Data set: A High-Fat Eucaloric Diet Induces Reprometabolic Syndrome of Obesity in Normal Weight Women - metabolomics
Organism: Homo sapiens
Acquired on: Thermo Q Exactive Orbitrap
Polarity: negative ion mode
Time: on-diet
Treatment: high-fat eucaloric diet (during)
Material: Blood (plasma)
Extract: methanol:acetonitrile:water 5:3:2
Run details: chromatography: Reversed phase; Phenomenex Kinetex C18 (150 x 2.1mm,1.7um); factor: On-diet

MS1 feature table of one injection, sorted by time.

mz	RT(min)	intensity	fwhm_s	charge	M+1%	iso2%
205.109	3.04	7.5e4	3	-	-	-
117.931	3.04	8.6e4	10	-	-	-
259.095	3.04	8.0e4	5	-	-	-
887.559	3.04	7.7e4	8	-	-	-
862.554	3.04	7.5e4	3	-	-	-
672.353	3.04	6.9e4	4	-	-	-
611.384	3.05	3.4e5	30	-	-	-
152.045	3.05	2.2e5	54	-	-	-
207.088	3.05	1.0e5	6	-	-	-
294.111	3.05	9.6e4	3	-	-	-
151.025	3.05	6.6e4	3	-	-	-
217.084	3.05	1.5e5	8	-	-	-
657.336	3.05	1.0e5	7	-	-	-
106.036	3.06	3.6e5	3	-	-	-
389.289	3.06	1.0e5	7	-	-	-
125.071	3.06	7.3e4	3	-	-	-
155.045	3.06	5.9e4	2	-	-	-
116.933	3.06	1.4e5	31	-	-	-
598.371	3.06	1.0e5	17	-	-	-
449.295	3.06	7.7e4	4	-	-	-
362.286	3.07	1.8e5	14	-	-	-
285.083	3.07	1.1e5	16	-	-	-
557.458	3.07	9.8e4	7	-	-	-
140.024	3.07	8.8e4	4	-	-	-
163.098	3.07	8.4e4	4	-	-	-
793.551	3.07	6.9e4	3	-	-	-
139.069	3.07	6.7e4	4	-	-	-
211.098	3.07	5.9e4	2	-	-	-
551.363	3.08	1.2e5	13	-	-	-
375.269	3.08	9.5e4	5	-	-	-
535.408	3.08	9.4e4	14	-	-	-
206.104	3.08	9.2e4	2	-	-	-
101.034	3.08	8.6e4	4	-	-	-
375.319	3.08	7.9e4	2	-	-	-
285.111	3.08	6.8e4	3	-	-	-
180.041	3.08	6.2e4	3	-	-	-
365.219	3.08	5.4e4	2	-	-	-
701.536	3.09	1.1e5	27	-	-	-
121.998	3.09	7.1e4	3	-	-	-
617.483	3.09	6.5e4	3	-	-	-
